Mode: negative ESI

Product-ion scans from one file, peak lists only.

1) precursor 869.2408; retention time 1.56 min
Ion m/z	Abundance
118.0897	20
179.0825	17
216.0470	100
303.8417	20
484.1487	18

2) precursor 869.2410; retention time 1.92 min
Ion m/z	Abundance
90.9724	17
128.9136	19
215.8797	100
215.9056	31
415.9428	19
436.1866	20

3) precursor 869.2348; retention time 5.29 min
Ion m/z	Abundance
62.8944	27
91.9830	29
135.0446	81
161.0243	37
179.0343	59
191.0558	69
463.2061	35
515.1418	100

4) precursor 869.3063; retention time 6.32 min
Ion m/z	Abundance
107.1074	17
142.0096	19
198.8062	20
216.0957	100
216.1293	22
